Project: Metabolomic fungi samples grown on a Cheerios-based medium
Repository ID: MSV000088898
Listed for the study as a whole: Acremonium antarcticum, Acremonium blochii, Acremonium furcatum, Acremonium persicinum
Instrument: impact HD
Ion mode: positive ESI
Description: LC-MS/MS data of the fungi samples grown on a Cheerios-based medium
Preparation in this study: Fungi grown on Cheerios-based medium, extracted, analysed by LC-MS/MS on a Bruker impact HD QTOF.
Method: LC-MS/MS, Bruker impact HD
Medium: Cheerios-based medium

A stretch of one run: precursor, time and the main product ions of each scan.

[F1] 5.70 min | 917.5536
Major at m/z 426.2643 / 444.2744 / 456.2747 / 457.2778 / 474.2851.
Moderate at m/z 215.1788 / 217.1941 / 228.0856 / 243.2107 / 255.2114 / 427.2677 / 445.2784 / 475.2885.
Minor at m/z 198.0754 / 202.0683 / 210.0757 / 214.0704 / 218.1961 / 219.2092 / 231.2091 / 242.1014 / 247.2393 / 258.0965 / 334.1630 / 360.1814 / 446.2901 / 458.2823 / 476.2958.

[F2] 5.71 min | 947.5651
Major at m/z 456.2750 / 457.2783 / 474.2859 / 475.2889.
Moderate at m/z 217.1944 / 228.0862 / 243.2101 / 255.2101.
Minor at m/z 202.0700 / 210.0751 / 215.1789 / 218.1980 / 219.2098 / 228.0490 / 246.0604 / 258.0967 / 360.1812 / 438.2642 / 446.2903 / 458.2805 / 476.2917.

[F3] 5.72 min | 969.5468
Major at m/z 250.0315 / 496.2675 / 497.2702.
Moderate at m/z 268.0417 / 478.2556 / 498.2750.
Minor at m/z 251.0342 / 450.2608 / 456.2769 / 474.2839 / 479.2585.

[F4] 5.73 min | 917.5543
Major at m/z 456.2755 / 457.2784 / 474.2863 / 914.4921.
Moderate at m/z 123.0419 / 137.0546 / 181.0826 / 195.0969 / 197.0757 / 202.0663 / 210.0764 / 215.1782 / 217.1926 / 223.0919 / 228.0482 / 228.0865 / 243.2088 / 255.2109 / 334.1638 / 426.2605 / 441.2098 / 443.2250 / 444.2765 / 475.2908 / 913.4980 / 915.5042.
Minor at m/z 177.0893 / 214.0693.

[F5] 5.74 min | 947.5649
Major at m/z 456.2748 / 457.2778 / 474.2858 / 475.2887.
Moderate at m/z 217.1940 / 228.0858 / 243.2101 / 255.2089.
Minor at m/z 202.0691 / 210.0764 / 215.1785 / 218.1978 / 219.2089 / 228.0509 / 231.2094 / 246.0594 / 247.2418 / 258.0964 / 438.2635 / 446.2912 / 458.2797 / 476.2917.

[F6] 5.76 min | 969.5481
Major at m/z 250.0316 / 268.0421 / 496.2679 / 497.2712.
Moderate at m/z 456.2749 / 478.2540 / 498.2738.
Minor at m/z 224.0539 / 251.0347 / 269.0453 / 450.2596 / 457.2775 / 474.2854 / 479.2565.

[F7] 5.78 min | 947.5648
Major at m/z 456.2747 / 457.2784 / 474.2851 / 475.2895.
Moderate at m/z 217.1950 / 228.0860 / 243.2097 / 255.2110 / 258.0954.
Minor at m/z 123.1158 / 202.0711 / 210.0749 / 214.0734 / 215.1767 / 218.1973 / 219.2094 / 228.0513 / 231.2116 / 244.2112 / 246.0599 / 247.2414 / 256.1181 / 346.1660 / 360.1815 / 446.2909 / 458.2844 / 476.2896.

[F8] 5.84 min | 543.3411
Major at m/z 149.0731 / 334.2739 / 407.2403 / 411.3039 / 523.3560 / 543.3414.
Moderate at m/z 102.0355 / 131.0618 / 132.0467 / 151.0687 / 261.1262 / 292.2604 / 317.2473 / 335.2791 / 408.2455 / 412.3130 / 487.2773 / 524.3605.
Minor at m/z 120.0468 / 142.0843 / 150.0752 / 179.1018 / 184.0956 / 195.0978 / 263.2351 / 295.1534 / 409.2497 / 488.2811.

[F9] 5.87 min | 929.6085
Major at m/z 474.2832 / 476.2979 / 477.3014.
Moderate at m/z 456.2741 / 475.2856.
Minor at m/z 457.2776 / 478.3047.

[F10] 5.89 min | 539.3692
Major at m/z 321.1805 / 407.2398.
Moderate at m/z 123.0411 / 137.0539 / 195.1001 / 221.1130 / 237.1117 / 245.1634 / 277.1368 / 317.1479 / 322.1834 / 339.1894 / 395.2531 / 408.2461.
Minor at m/z 113.0595 / 123.0786 / 181.0825 / 193.0864 / 209.0769 / 232.1308 / 235.1311 / 265.1080 / 280.1311 / 289.1587 / 295.1108 / 307.1520 / 367.2569 / 537.3027.

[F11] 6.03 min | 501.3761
Major at m/z 501.3763.
Moderate at m/z 123.0400 / 137.0560.
Minor at m/z 97.0653 / 137.0936 / 177.0867 / 179.0674 / 179.1042 / 181.0835 / 183.0635 / 193.0846 / 195.0980 / 197.0780 / 209.0791 / 211.0936 / 223.0930 / 224.0954 / 235.1349 / 237.1088 / 239.1247 / 253.1024 / 255.1194 / 267.1198 / 283.1149 / 309.1674 / 311.1500 / 369.1904 / 499.2508.

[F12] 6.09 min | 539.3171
Major at m/z 123.0398 / 181.0824 / 537.3037 / 539.3179.
Moderate at m/z 123.0775 / 123.1144 / 163.0728 / 165.0513 / 179.0661 / 179.1019 / 195.1023 / 209.0784 / 221.1145 / 223.0920 / 235.1293 / 237.1133 / 251.0903 / 253.1068 / 267.1203 / 279.1555 / 281.1356 / 295.1162 / 341.1590 / 349.2007 / 351.1758 / 435.2350 / 437.2489 / 481.2385.

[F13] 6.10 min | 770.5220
Major at m/z 456.2727 / 457.2778 / 474.2830.
Moderate at m/z 121.1017 / 123.0406 / 195.0991 / 202.0705 / 209.0777 / 215.1769 / 217.1939 / 228.0465 / 228.0844 / 235.1313 / 242.1015 / 243.2084 / 246.0587 / 255.2097 / 279.2285 / 295.1175 / 295.1505 / 311.1434 / 341.1576 / 369.1859 / 369.3009 / 397.1823 / 404.2094 / 475.2882 / 768.5024.

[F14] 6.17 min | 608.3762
Major at m/z 608.3781.
Moderate at m/z 407.2372 / 436.2690 / 552.3153.
Minor at m/z 123.0418 / 123.0777 / 181.0823 / 193.0803 / 195.0957 / 197.0768 / 209.0768 / 235.1331 / 236.1176 / 237.1100 / 253.1022 / 255.1181 / 263.1256 / 293.1336 / 295.1137 / 295.1535 / 307.1554 / 321.1263 / 323.1507 / 408.1998 / 437.2702 / 496.2525 / 553.3135 / 605.4225.

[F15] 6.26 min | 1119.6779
Major at m/z 195.1715 / 223.1674 / 307.2265 / 308.2303 / 521.3096 / 522.3101 / 523.3220 / 621.3630 / 671.4280.
Moderate at m/z 113.0573 / 123.0415 / 133.0992 / 135.1175 / 137.0935 / 177.1632 / 196.1767 / 199.1479 / 217.1570 / 243.1012 / 245.1160 / 471.2191 / 519.3174 / 535.3454 / 551.3409 / 553.3495 / 554.3573 / 622.3732 / 672.4301.

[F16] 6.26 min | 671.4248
Major at m/z 360.2137 / 407.2393 / 671.4241.
Moderate at m/z 361.2173 / 408.2442.
Minor at m/z 123.0404 / 151.0713 / 266.1456 / 362.2208 / 409.2449 / 615.3585 / 616.3593 / 669.4032.

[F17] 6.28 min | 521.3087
Major at m/z 521.3087.
Moderate at m/z 195.0644 / 465.2465 / 467.2604.
Minor at m/z 123.0402 / 123.1161 / 149.0573 / 151.0741 / 169.0472 / 169.0866 / 179.0681 / 193.0815 / 195.0991 / 197.0797 / 221.1541 / 223.0584 / 223.0927 / 237.1081 / 241.0688 / 251.1293 / 277.1400 / 297.1368 / 331.1535 / 393.1883 / 466.2455 / 468.2656 / 519.3375 / 519.4855.

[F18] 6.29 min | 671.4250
Major at m/z 360.2139 / 407.2399 / 408.2442 / 671.4260.
Moderate at m/z 361.2164 / 449.2641 / 450.2659.
Minor at m/z 151.0713 / 181.0821 / 279.1544 / 348.2025 / 375.1929 / 376.1947 / 409.2420 / 443.2025 / 451.2680 / 524.3443 / 604.3811.

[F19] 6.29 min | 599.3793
Major at m/z 169.0482 / 230.1172 / 232.1321 / 276.1226 / 294.1319 / 304.1181 / 322.1280 / 331.1534 / 378.1899 / 548.3190 / 596.3801.
Moderate at m/z 202.1210 / 204.1358 / 233.1365 / 247.0954 / 248.1261 / 257.0797 / 258.1104 / 260.1272 / 275.0899 / 277.1269 / 278.1377 / 303.1593 / 323.1314 / 332.1552 / 349.1618 / 546.3036 / 597.3809.

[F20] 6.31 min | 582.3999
Major at m/z 169.0484 / 179.0323 / 204.1373 / 230.1165 / 232.1317 / 248.1274 / 276.1220 / 294.1316 / 302.1013 / 304.1169 / 322.1278.
Moderate at m/z 136.0750 / 202.1207 / 203.1064 / 220.1321 / 231.1182 / 233.1342 / 258.1109 / 260.0924 / 260.1253 / 277.1256 / 278.1369 / 303.1043 / 305.1218 / 320.1108 / 323.1325 / 332.1848 / 378.1902.

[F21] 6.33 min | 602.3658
Major at m/z 602.3655.
Moderate at m/z 546.3026.
Minor at m/z 123.0409 / 151.0720 / 181.0829 / 197.0770 / 209.0778 / 237.0915 / 251.1063 / 252.1094 / 276.1220 / 279.1007 / 279.1543 / 329.1571 / 341.1573 / 353.1736 / 354.1779 / 403.1760 / 407.2407 / 428.2441 / 472.2289 / 474.2511 / 490.2407 / 502.3133 / 528.2932 / 547.3054 / 548.3174 / 549.3193.

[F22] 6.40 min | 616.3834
Major at m/z 616.3840.
Moderate at m/z 560.3223 / 562.3369.
Minor at m/z 105.0327 / 123.0392 / 169.0497 / 181.0830 / 195.0966 / 209.0785 / 244.1308 / 246.1495 / 255.1202 / 290.1392 / 295.0943 / 308.1481 / 313.1617 / 318.1355 / 327.1429 / 329.1584 / 336.1427 / 369.1754 / 397.1653 / 486.2460 / 488.2643 / 489.2681 / 506.2719 / 561.3242 / 563.3416.

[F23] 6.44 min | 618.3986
Major at m/z 616.3831 / 618.3982.
Moderate at m/z 105.0329 / 123.0395 / 137.0545 / 181.0831 / 195.1003 / 209.0766 / 223.0941 / 237.1095 / 255.1213 / 267.1179 / 295.0970 / 313.1624 / 329.1578 / 369.1671 / 477.9915 / 540.0186 / 560.3246 / 562.3422 / 615.4607 / 616.4599.
Minor at m/z 193.0808 / 197.0770 / 295.1487 / 311.1457 / 558.0230 / 561.3225.

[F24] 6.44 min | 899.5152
Major at m/z 899.5154.
Moderate at m/z 123.0412 / 137.0572 / 181.0840 / 193.0821 / 195.0983 / 197.0786 / 255.1194 / 267.1190 / 311.1441 / 385.1820 / 387.2016 / 535.3291 / 536.3283 / 755.4318 / 897.5029.
Minor at m/z 153.0505 / 209.0801 / 237.1079 / 239.1227 / 251.1290 / 253.1062 / 253.1379 / 295.1559 / 456.2718 / 474.2787 / 616.3840 / 838.5127.

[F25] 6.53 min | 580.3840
Major at m/z 302.1738 / 404.2430 / 478.3151 / 580.3835.
Moderate at m/z 202.1209 / 228.1010 / 246.1116 / 274.1061 / 330.1694 / 348.1789 / 362.2317 / 363.2358 / 376.2475 / 405.2459 / 422.2531 / 479.3194 / 524.3218.
Minor at m/z 184.0957 / 200.1054 / 276.1939 / 292.1198 / 303.1759 / 304.1896 / 306.1673 / 320.1822 / 331.1721 / 377.2477 / 506.3105.

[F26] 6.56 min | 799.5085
Major at m/z 799.5076.
Moderate at m/z 279.1574 / 663.4088.
Minor at m/z 123.0396 / 137.0538 / 179.1054 / 181.0820 / 184.0710 / 193.0837 / 209.0764 / 251.1237 / 255.1194 / 266.1483 / 267.1194 / 280.1598 / 309.1667 / 360.2121 / 407.2416 / 423.2344 / 429.2018 / 504.2747 / 578.3478 / 664.4145 / 665.4172 / 695.4016 / 743.4452 / 744.4458 / 797.4919.

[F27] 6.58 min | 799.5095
Major at m/z 407.2402 / 488.2984 / 799.5097.
Moderate at m/z 279.1561 / 408.2441 / 489.3014 / 663.4093 / 664.4124.
Minor at m/z 91.0381 / 123.0409 / 151.0717 / 184.0726 / 219.1227 / 266.1472 / 280.1602 / 360.2143 / 361.2169 / 409.2456 / 490.3019 / 665.4165 / 743.4464 / 797.4921.

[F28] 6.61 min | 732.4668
Major at m/z 732.4670.
Moderate at m/z 730.4510.
Minor at m/z 602.3302 / 676.4027 / 677.4060.

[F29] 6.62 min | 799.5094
Major at m/z 407.2400 / 488.2967 / 799.5093.
Moderate at m/z 184.0726 / 408.2446 / 429.2021 / 489.3018 / 504.2804 / 577.3509 / 578.3533 / 663.4089.
Minor at m/z 123.0393 / 137.0582 / 151.0702 / 181.0827 / 209.0771 / 219.1243 / 255.1212 / 279.1561 / 430.2073 / 448.2196 / 503.2800 / 579.3558 / 651.4240 / 652.4352 / 664.4080 / 732.4636 / 733.4705.

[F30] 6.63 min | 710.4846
Major at m/z 284.1272 / 286.1425 / 302.1383 / 312.1223 / 314.1385 / 330.1332 / 348.1437 / 358.1284 / 376.1389 / 386.1961 / 394.1501 / 404.2075.
Moderate at m/z 256.1318 / 260.1263 / 274.1429 / 276.1586 / 285.1306 / 303.1410 / 304.1537 / 331.1364 / 332.1478 / 349.1476 / 358.2002 / 374.1224 / 377.1431 / 387.1992 / 450.2130 / 506.2740.
